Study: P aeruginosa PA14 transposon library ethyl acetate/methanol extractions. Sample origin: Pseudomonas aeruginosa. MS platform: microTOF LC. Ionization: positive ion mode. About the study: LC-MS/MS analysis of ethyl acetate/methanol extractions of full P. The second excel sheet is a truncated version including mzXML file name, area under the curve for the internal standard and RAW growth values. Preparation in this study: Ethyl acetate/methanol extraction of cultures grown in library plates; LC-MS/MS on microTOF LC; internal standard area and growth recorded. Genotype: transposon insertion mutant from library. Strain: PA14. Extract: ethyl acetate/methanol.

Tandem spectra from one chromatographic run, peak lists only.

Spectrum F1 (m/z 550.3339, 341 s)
MAJOR at m/z 407.273, 357.188, 211.129.
MODERATE at m/z 221.101, 187.059, 409.176, 161.128, 177.003, 171.139, 227.099.

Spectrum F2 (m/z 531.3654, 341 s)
MAJOR at m/z 161.134, 153.127, 137.134, 179.142, 171.138, 95.084, 135.116.
MODERATE at m/z 81.068, 119.088, 155.144.

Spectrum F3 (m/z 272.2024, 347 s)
MAJOR at m/z 272.200, 270.184, 159.067.
MODERATE at m/z 172.077, 184.075, 160.066, 198.092, 173.081, 186.084, 199.098.

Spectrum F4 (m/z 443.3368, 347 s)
MAJOR at m/z 443.330.
MODERATE at m/z 127.084, 311.298.
MINOR at m/z 260.157, 253.197, 211.120, 305.177, 219.074, 312.304, 441.270.

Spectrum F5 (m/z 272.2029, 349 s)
MAJOR at m/z 272.201, 184.075.
MODERATE at m/z 159.070, 185.081, 270.187, 172.077, 175.058, 168.081.
MINOR at m/z 186.084, 139.059.

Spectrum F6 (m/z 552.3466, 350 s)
MAJOR at m/z 409.290, 211.135, 357.189, 385.215.
MODERATE at m/z 340.322, 171.130, 153.128, 317.131, 203.020, 185.017.

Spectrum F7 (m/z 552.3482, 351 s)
MAJOR at m/z 357.183, 409.287, 239.163, 211.131.
MODERATE at m/z 169.045, 181.157, 317.141, 409.173, 385.214, 263.049.

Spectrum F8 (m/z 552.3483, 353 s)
MAJOR at m/z 409.294, 357.190.
MODERATE at m/z 211.131, 171.139, 443.266, 239.164, 85.024, 153.127, 385.215, 391.171.

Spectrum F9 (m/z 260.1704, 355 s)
MAJOR at m/z 175.061, 186.057.
MODERATE at m/z 159.072, 147.066, 188.071, 176.072, 258.147.
MINOR at m/z 189.072, 148.070, 146.062.

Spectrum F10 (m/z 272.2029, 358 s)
MAJOR at m/z 272.200, 270.188, 184.074, 159.069.
MODERATE at m/z 175.060, 173.083, 172.074, 185.078, 168.089, 186.086.

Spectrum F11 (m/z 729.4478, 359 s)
MAJOR at m/z 729.440, 315.105, 437.318, 438.319.
MODERATE at m/z 583.386, 316.107, 531.278, 245.029, 203.021, 532.293.

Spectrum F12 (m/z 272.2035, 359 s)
MAJOR at m/z 270.189, 184.075, 185.085.
MODERATE at m/z 159.070, 160.073, 175.060, 176.063, 172.082, 211.102, 174.081.

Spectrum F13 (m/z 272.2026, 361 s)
MAJOR at m/z 272.199, 270.185, 159.069, 184.075.
MODERATE at m/z 185.078, 172.075, 175.067, 168.087.
MINOR at m/z 198.089, 186.093.

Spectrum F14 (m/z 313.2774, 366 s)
MAJOR at m/z 175.062, 186.053, 296.328, 188.078, 187.055, 174.056.
MODERATE at m/z 72.080, 162.090, 156.039, 133.052.

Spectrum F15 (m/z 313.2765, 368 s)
MAJOR at m/z 188.067, 146.062, 175.062, 296.331, 202.087, 148.055, 186.097.
MODERATE at m/z 159.071, 170.093, 115.012.

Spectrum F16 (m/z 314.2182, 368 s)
MAJOR at m/z 175.061, 162.060, 188.068, 296.341, 270.251.
MODERATE at m/z 174.051, 258.109, 132.047, 198.087, 197.134.

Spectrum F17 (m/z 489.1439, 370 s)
MAJOR at m/z 211.087.
MODERATE at m/z 237.104, 310.087, 209.115, 100.019, 178.034, 266.124, 223.103, 224.094, 105.066.

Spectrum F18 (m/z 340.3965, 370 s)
MAJOR at m/z 340.392.
MINOR at m/z 229.074, 175.066, 176.063, 240.273, 291.124, 269.026, 324.371, 289.137, 230.078.

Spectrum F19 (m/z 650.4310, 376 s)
MAJOR at m/z 127.034, 166.085, 193.118, 157.092, 221.136, 644.166, 144.076, 620.923, 201.109, 153.091.

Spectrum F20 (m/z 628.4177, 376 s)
MAJOR at m/z 628.409.
MINOR at m/z 146.091, 134.083, 89.060, 621.796, 122.104, 161.006, 67.000, 172.127, 378.156.

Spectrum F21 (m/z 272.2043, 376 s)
MAJOR at m/z 184.077, 159.066, 270.187, 172.079.
MODERATE at m/z 185.082, 175.064, 186.095, 216.094, 160.070, 189.039.

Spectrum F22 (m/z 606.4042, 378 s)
MAJOR at m/z 177.113, 377.215, 471.323, 445.680, 155.093, 259.104, 331.163, 144.072, 71.088, 188.103.

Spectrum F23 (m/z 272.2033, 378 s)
MAJOR at m/z 272.200.
MODERATE at m/z 172.078, 185.081, 184.073, 159.066, 270.185, 186.084, 168.075, 160.070, 175.063.

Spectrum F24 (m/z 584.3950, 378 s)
MAJOR at m/z 133.082, 303.177, 425.224, 146.083, 166.093, 368.345, 286.186, 123.114, 89.060, 237.141.

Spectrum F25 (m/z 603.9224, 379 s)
MAJOR at m/z 188.094, 368.354, 236.102, 335.212, 144.072, 277.062, 313.180, 133.089, 463.262, 443.288.

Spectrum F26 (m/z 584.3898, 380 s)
MAJOR at m/z 584.384.
MINOR at m/z 144.072, 553.875, 429.243, 582.463, 333.183, 133.089, 581.333, 336.100, 198.093.

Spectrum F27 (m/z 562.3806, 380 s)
MAJOR at m/z 144.082, 193.137, 560.359, 290.114, 251.153, 388.213, 133.082, 147.118, 211.111, 286.208.

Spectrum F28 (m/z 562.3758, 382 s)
MAJOR at m/z 562.370.
MINOR at m/z 89.060, 487.329, 559.383, 133.089, 126.066, 221.136, 479.243, 159.079, 183.092.

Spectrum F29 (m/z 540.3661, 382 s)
MAJOR at m/z 497.268, 377.191, 329.183, 379.211, 452.515, 227.071, 526.280, 537.363, 421.268, 478.281.

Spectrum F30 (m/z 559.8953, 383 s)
MAJOR at m/z 163.148, 199.171.
MODERATE at m/z 181.159, 276.161, 196.124, 144.080, 210.121, 73.019, 270.177, 377.215.

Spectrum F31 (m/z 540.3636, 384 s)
MAJOR at m/z 540.358.
MINOR at m/z 537.844, 89.060, 189.048, 133.086, 497.286, 100.114, 178.116, 431.186, 347.173.

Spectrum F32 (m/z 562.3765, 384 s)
MAJOR at m/z 562.371, 181.158, 163.150, 199.167, 559.418.
MODERATE at m/z 164.152, 107.083, 182.159, 560.404, 125.095.

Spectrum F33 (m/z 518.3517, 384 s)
MAJOR at m/z 516.373, 144.072, 515.382, 481.269, 188.111, 365.168, 421.277, 265.140, 352.012, 259.186.

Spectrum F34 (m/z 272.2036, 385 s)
MAJOR at m/z 272.202, 270.186, 159.066.
MODERATE at m/z 184.076, 185.080, 172.081, 186.091.
MINOR at m/z 160.062, 173.082, 160.158.

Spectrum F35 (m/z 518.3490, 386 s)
MAJOR at m/z 518.342.
MODERATE at m/z 515.378.
MINOR at m/z 516.388, 155.061, 445.088, 89.061, 260.168, 422.324, 133.074, 387.296.

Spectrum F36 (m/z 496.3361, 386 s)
MAJOR at m/z 188.102, 144.074, 183.101, 233.133, 493.318, 111.115, 181.045, 316.233, 377.214, 430.220.

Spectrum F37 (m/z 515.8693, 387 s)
MAJOR at m/z 221.127, 456.414, 71.088, 421.238, 154.055, 360.372, 403.135, 251.041, 420.192, 512.537.

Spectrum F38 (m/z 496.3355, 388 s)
MAJOR at m/z 493.326, 494.828, 144.079, 494.337, 397.243, 259.175, 145.099, 433.332, 480.401, 438.335.

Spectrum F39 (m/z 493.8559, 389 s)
MAJOR at m/z 451.294, 144.079, 413.321, 260.120, 259.134, 455.379, 111.115, 491.437, 102.095, 409.997.

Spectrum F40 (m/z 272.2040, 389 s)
MAJOR at m/z 272.200, 270.184, 159.066, 172.074.
MODERATE at m/z 184.075, 185.084, 168.087, 158.060, 175.064, 186.088.

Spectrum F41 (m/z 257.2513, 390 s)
MAJOR at m/z 175.064, 188.069.
MODERATE at m/z 186.058, 147.068, 179.881, 103.076, 176.069, 198.138, 160.078, 219.216.

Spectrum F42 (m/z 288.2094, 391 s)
MAJOR at m/z 286.180, 175.063, 186.055.
MODERATE at m/z 146.060, 159.068, 187.057, 147.068, 176.070, 188.074, 200.068.

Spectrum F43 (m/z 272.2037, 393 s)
MAJOR at m/z 272.201, 270.187.
MODERATE at m/z 159.070, 172.078, 184.074, 186.086, 185.080, 160.075.
MINOR at m/z 175.066, 188.068.

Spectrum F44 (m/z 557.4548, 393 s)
MAJOR at m/z 301.212.
MODERATE at m/z 302.208, 270.190.
MINOR at m/z 555.356, 260.172, 172.079, 271.187, 276.161, 297.191, 275.198.

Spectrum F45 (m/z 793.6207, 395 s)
MAJOR at m/z 221.174, 250.180, 266.172.
MODERATE at m/z 178.123, 206.150, 81.015, 220.162, 222.183, 362.308, 406.315.

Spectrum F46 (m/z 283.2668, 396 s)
MAJOR at m/z 226.096, 186.055.
MODERATE at m/z 239.134, 180.077, 149.126, 135.085, 176.062, 167.137, 185.087, 163.150.

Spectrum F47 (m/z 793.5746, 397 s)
MAJOR at m/z 793.565.
MODERATE at m/z 406.327, 496.282, 418.246, 407.329, 259.082, 373.336, 260.171, 178.115, 717.858.

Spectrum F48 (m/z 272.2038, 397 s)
MAJOR at m/z 272.200, 270.184, 159.068, 184.074.
MODERATE at m/z 172.075, 185.078, 173.074, 186.091, 175.069, 160.074.

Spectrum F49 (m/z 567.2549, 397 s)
MAJOR at m/z 294.060.
MODERATE at m/z 265.253, 295.066, 284.292, 247.241, 285.288.
MINOR at m/z 135.118, 266.057, 195.166, 98.065.

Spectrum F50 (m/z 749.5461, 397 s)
MAJOR at m/z 749.539.
MODERATE at m/z 368.358.
MINOR at m/z 274.171, 391.307, 172.110, 406.330, 288.194, 282.145, 730.483, 273.097.

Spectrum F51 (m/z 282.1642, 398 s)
MAJOR at m/z 226.096, 282.161.
MODERATE at m/z 227.099, 183.066, 120.058, 180.077.
MINOR at m/z 93.070, 135.116, 266.123, 198.091.

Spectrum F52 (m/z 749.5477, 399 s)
MAJOR at m/z 709.372, 377.289, 273.206, 272.205, 184.120, 274.189, 360.300, 277.154, 321.948, 343.289.

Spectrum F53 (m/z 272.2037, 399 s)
MAJOR at m/z 272.201, 270.187, 172.074.
MODERATE at m/z 159.066, 184.077, 185.085, 186.094, 198.085.
MINOR at m/z 175.059, 216.094.

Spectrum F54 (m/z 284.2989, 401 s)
MAJOR at m/z 186.052, 175.061, 284.295.
MODERATE at m/z 174.052, 214.085, 226.101, 189.074, 184.077, 201.073, 202.250.

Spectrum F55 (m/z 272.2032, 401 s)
MAJOR at m/z 159.068, 270.185, 172.076, 184.074, 185.083.
MODERATE at m/z 160.069, 173.079, 188.076, 175.072, 174.089.

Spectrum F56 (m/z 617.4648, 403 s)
MAJOR at m/z 617.458.
MINOR at m/z 302.178, 393.290, 534.514, 116.067, 157.084, 169.071, 326.182, 119.088, 198.093.

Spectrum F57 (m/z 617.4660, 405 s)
MAJOR at m/z 361.208, 480.220, 123.099, 277.157, 493.440, 260.165, 333.103, 469.373, 306.136, 615.492.

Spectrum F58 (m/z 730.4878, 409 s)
MAJOR at m/z 730.478.
MODERATE at m/z 166.093, 272.202, 270.183, 371.295, 722.443, 117.093, 372.167.
MINOR at m/z 222.132, 188.098.

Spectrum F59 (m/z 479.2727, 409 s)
MAJOR at m/z 479.266.
MODERATE at m/z 439.312, 293.128, 420.243, 189.161, 414.501, 239.078.
MINOR at m/z 197.098, 477.344, 89.060.

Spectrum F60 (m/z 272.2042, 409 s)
MAJOR at m/z 272.200, 270.184, 159.066.
MODERATE at m/z 172.078, 184.077, 160.077, 185.079, 186.086.
MINOR at m/z 173.078, 198.086.

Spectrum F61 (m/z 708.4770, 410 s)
MAJOR at m/z 146.098, 99.115, 89.056, 456.318, 157.083, 185.072, 612.343, 144.076, 219.169, 297.092.

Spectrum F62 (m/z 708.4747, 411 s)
MAJOR at m/z 708.464.
MODERATE at m/z 177.116.
MINOR at m/z 421.238, 166.093, 333.180, 89.060, 133.089, 202.114, 379.235, 156.166.

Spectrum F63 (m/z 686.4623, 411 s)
MAJOR at m/z 89.060, 421.227, 468.034, 166.101, 188.108, 449.306, 611.287, 233.065, 332.161, 540.144.

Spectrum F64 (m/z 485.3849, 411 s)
MAJOR at m/z 485.379.
MODERATE at m/z 211.092.
MINOR at m/z 452.419, 331.151, 451.227, 230.049, 413.399, 95.034, 438.336, 307.185.

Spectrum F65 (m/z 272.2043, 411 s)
MAJOR at m/z 272.202, 159.066, 270.188.
MODERATE at m/z 184.072, 172.076, 185.081.
MINOR at m/z 186.092, 173.077, 158.063, 168.089.

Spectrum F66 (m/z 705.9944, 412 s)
MAJOR at m/z 166.090, 89.058, 144.079, 333.196, 288.181, 117.086, 124.077, 429.255, 179.121, 177.113.

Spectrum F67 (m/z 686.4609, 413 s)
MAJOR at m/z 166.093, 89.058, 177.108, 133.081, 286.175, 144.070, 626.383, 142.074, 683.945, 122.062.

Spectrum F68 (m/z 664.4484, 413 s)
MAJOR at m/z 166.090, 144.077, 89.058, 117.093, 637.294, 232.122, 520.432, 422.233.
MODERATE at m/z 133.855, 363.720.

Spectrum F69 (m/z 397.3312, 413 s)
MAJOR at m/z 397.327.
MINOR at m/z 176.054, 285.044, 339.227, 107.088, 244.161.

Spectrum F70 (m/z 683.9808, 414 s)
MAJOR at m/z 144.080, 133.091, 221.143, 272.197, 188.103, 398.299, 113.133, 89.057, 387.234, 397.333.

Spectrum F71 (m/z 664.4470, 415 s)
MAJOR at m/z 664.437.
MINOR at m/z 286.182, 89.064, 144.075, 333.182, 519.052, 611.319, 133.081, 311.302, 558.594.

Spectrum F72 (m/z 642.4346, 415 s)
MAJOR at m/z 642.428.
MINOR at m/z 144.079, 177.118, 133.087, 89.058, 421.229, 123.064, 167.097, 260.161, 222.133.

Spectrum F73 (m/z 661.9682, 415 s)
MAJOR at m/z 166.093, 260.161, 177.107, 552.734, 210.121.
MODERATE at m/z 175.092, 265.168, 639.371, 356.138, 377.214.

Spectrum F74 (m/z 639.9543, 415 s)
MAJOR at m/z 177.113, 89.060, 144.076, 333.181, 221.133, 188.102, 166.090, 421.241, 265.161, 283.269.

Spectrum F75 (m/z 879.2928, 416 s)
MAJOR at m/z 471.104, 473.101.
MODERATE at m/z 172.115, 472.107.
MINOR at m/z 474.101, 116.054, 286.036.

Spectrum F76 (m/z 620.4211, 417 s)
MAJOR at m/z 144.076, 166.091, 377.206, 567.289, 89.056, 396.259, 188.101, 485.542, 210.124, 177.108.

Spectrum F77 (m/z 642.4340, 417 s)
MAJOR at m/z 177.113, 89.060, 144.077, 221.136, 166.101, 262.118, 592.243, 133.086, 271.152, 283.174.

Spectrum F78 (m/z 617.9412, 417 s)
MAJOR at m/z 89.060, 188.093, 221.140, 421.241, 177.109, 87.038.
MODERATE at m/z 144.079, 569.331, 166.093, 613.343.

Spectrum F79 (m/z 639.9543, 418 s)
MAJOR at m/z 166.084, 177.112, 133.081, 312.300, 536.446.
MODERATE at m/z 144.076, 598.401, 529.354, 234.127, 469.331.

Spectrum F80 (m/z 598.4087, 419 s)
MAJOR at m/z 144.078, 177.110, 89.060, 421.235.
MODERATE at m/z 333.193, 166.088, 596.436, 378.218, 595.331, 167.089.

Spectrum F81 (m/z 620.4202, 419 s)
MAJOR at m/z 620.414.
MINOR at m/z 177.112, 144.080, 188.103, 377.215, 419.213, 131.067, 449.807, 232.132, 122.062.

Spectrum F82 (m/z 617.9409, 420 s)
MAJOR at m/z 166.093, 144.076, 199.090, 177.110, 188.103, 133.088, 402.994, 283.175, 402.291, 527.348.

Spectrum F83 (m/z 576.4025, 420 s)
MAJOR at m/z 155.109, 144.077, 89.060, 546.727, 546.235, 133.082, 258.048, 377.215, 573.870, 99.116.

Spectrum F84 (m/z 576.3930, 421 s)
MAJOR at m/z 576.385.
MINOR at m/z 89.059, 441.331, 147.110, 166.085, 494.035, 471.337, 570.331, 144.072, 116.018.

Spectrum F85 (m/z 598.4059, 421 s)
MAJOR at m/z 598.397.
MODERATE at m/z 596.288, 144.072, 207.092, 193.092, 302.168, 177.122, 299.062, 199.099.
MINOR at m/z 377.215.

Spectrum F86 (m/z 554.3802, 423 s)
MAJOR at m/z 144.079, 551.632, 89.060, 166.093, 525.298, 377.216, 550.626, 551.432, 375.212, 552.621.

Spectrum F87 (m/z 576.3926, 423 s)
MAJOR at m/z 576.385.
MINOR at m/z 537.314, 286.175, 175.100, 113.147, 288.216, 86.101, 144.072, 465.272, 573.821.

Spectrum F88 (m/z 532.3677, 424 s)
MAJOR at m/z 89.058, 227.093, 491.347, 248.161, 530.468, 530.372, 188.111, 375.196, 228.090, 249.217.

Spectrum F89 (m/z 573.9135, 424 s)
MAJOR at m/z 286.179, 146.091, 175.092, 166.101, 387.321, 571.423, 405.326, 551.566, 287.189, 169.196.

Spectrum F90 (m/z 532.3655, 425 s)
MAJOR at m/z 532.358.
MINOR at m/z 133.089, 89.060, 193.198, 205.188, 221.070, 144.072, 235.035, 111.115, 435.764.

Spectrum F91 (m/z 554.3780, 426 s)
MAJOR at m/z 554.370.
MODERATE at m/z 551.629, 551.348, 193.171, 189.118, 223.198, 260.017, 311.209, 349.231, 358.186.

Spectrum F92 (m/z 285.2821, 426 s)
MAJOR at m/z 186.056, 175.061.
MODERATE at m/z 188.070, 184.077, 187.059, 158.060, 147.069, 159.068, 174.053, 200.071.

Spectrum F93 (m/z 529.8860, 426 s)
MAJOR at m/z 377.205, 260.171, 357.171, 211.089, 527.318, 237.141, 144.075, 487.356, 123.114, 107.081.

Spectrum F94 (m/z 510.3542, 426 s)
MAJOR at m/z 142.097, 507.349, 177.116, 223.084, 377.202, 260.069, 339.226, 301.171, 508.384, 225.164.

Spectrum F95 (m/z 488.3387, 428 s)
MAJOR at m/z 488.333.
MODERATE at m/z 482.262.
MINOR at m/z 448.267, 83.083, 485.355, 133.089, 213.051, 350.316, 456.428, 201.164.

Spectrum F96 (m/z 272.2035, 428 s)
MAJOR at m/z 272.201, 159.067, 184.077.
MODERATE at m/z 270.186, 172.077, 185.082, 168.081.
MINOR at m/z 175.061, 173.085, 186.087.

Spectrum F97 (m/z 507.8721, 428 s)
MAJOR at m/z 506.333, 194.005, 436.270, 117.086, 426.395, 465.254, 195.099, 333.185, 154.134, 211.092.

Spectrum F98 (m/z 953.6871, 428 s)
MAJOR at m/z 953.673.
MINOR at m/z 153.154, 286.192, 302.733, 538.368, 133.089, 83.088, 221.137, 222.142, 328.201.

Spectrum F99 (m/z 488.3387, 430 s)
MAJOR at m/z 488.343.
MODERATE at m/z 362.208, 402.247, 233.134, 446.933.
MINOR at m/z 469.430, 421.252, 357.282, 290.158, 381.337.

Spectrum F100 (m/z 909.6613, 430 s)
MAJOR at m/z 909.649.
MODERATE at m/z 288.198, 286.181.
MINOR at m/z 287.179, 289.197, 754.611, 598.139, 413.258, 283.164, 685.221.

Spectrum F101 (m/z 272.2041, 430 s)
MAJOR at m/z 272.201, 270.186.
MODERATE at m/z 159.067, 172.075, 184.076, 185.082.
MINOR at m/z 175.065, 186.081, 160.075, 173.079.

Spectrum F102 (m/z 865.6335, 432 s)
MAJOR at m/z 865.625.
MODERATE at m/z 495.301, 393.294.
MINOR at m/z 394.294, 178.116, 244.161, 496.292, 442.310, 683.237, 89.078.

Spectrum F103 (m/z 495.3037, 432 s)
MAJOR at m/z 495.303.
MODERATE at m/z 493.322, 227.178.
MINOR at m/z 441.211, 223.999, 359.261, 467.857, 398.376, 446.314, 226.074.

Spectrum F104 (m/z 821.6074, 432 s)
MAJOR at m/z 821.599.
MINOR at m/z 413.267, 393.301, 197.072, 414.256, 89.060, 394.316, 177.097, 779.733, 260.156.

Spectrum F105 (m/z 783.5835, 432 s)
MAJOR at m/z 393.294, 413.266.
MODERATE at m/z 394.296, 414.268, 391.286, 301.142.
MINOR at m/z 392.301, 779.584, 736.961, 444.323.

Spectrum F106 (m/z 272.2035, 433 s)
MAJOR at m/z 272.201, 270.187.
MODERATE at m/z 159.069, 184.076, 185.086, 172.075.
MINOR at m/z 186.086, 174.060, 175.066, 160.073.

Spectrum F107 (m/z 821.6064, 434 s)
MAJOR at m/z 821.596.
MINOR at m/z 413.269, 177.063, 414.256, 228.101, 260.159, 394.290, 172.119, 205.143, 288.191.

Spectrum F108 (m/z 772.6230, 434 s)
MAJOR at m/z 177.109, 89.057, 133.087, 253.286, 286.176, 341.341.
MODERATE at m/z 117.093, 97.102, 327.197, 327.047.

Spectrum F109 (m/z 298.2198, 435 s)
MAJOR at m/z 298.216, 159.067.
MODERATE at m/z 172.075, 198.093, 173.084, 184.074, 186.085, 185.085, 187.125, 210.090.

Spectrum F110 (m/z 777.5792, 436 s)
MAJOR at m/z 777.572, 286.174, 288.187.
MODERATE at m/z 287.186, 260.155, 196.097, 289.199, 386.794, 270.187, 393.821.

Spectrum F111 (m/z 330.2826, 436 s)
MAJOR at m/z 330.280.
MODERATE at m/z 314.248, 315.248.
MINOR at m/z 272.192, 246.175, 182.076, 328.256, 212.232, 312.227, 140.990.

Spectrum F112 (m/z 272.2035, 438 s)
MAJOR at m/z 270.185, 159.066, 184.075.
MODERATE at m/z 172.074, 185.080, 175.059, 186.086, 160.070, 173.079, 168.080.

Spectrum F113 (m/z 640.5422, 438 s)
MAJOR at m/z 89.060, 133.086, 177.112, 260.165, 221.138, 371.223, 197.223.
MODERATE at m/z 249.156, 283.255, 311.298.

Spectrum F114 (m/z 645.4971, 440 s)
MAJOR at m/z 645.488.
MODERATE at m/z 260.160, 400.221, 611.412, 427.197.
MINOR at m/z 361.764, 312.288, 360.734, 469.317, 544.343.

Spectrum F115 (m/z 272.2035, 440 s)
MAJOR at m/z 272.200, 270.186.
MODERATE at m/z 184.077, 159.067, 172.075, 185.081, 168.080.
MINOR at m/z 186.084, 173.081, 175.063.

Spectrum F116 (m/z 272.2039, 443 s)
MAJOR at m/z 272.202, 159.068.
MODERATE at m/z 270.187, 184.075, 172.077, 175.062, 185.083.
MINOR at m/z 160.073, 168.078, 186.087.

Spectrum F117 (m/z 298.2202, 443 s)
MAJOR at m/z 298.218, 159.068.
MODERATE at m/z 172.075, 184.075, 200.108, 185.079, 173.085.
MINOR at m/z 296.203, 250.144, 188.068.

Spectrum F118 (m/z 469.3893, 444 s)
MAJOR at m/z 469.385, 172.116.
MODERATE at m/z 266.098, 116.053, 467.357, 268.098, 286.039.
MINOR at m/z 198.044, 466.375, 397.729.
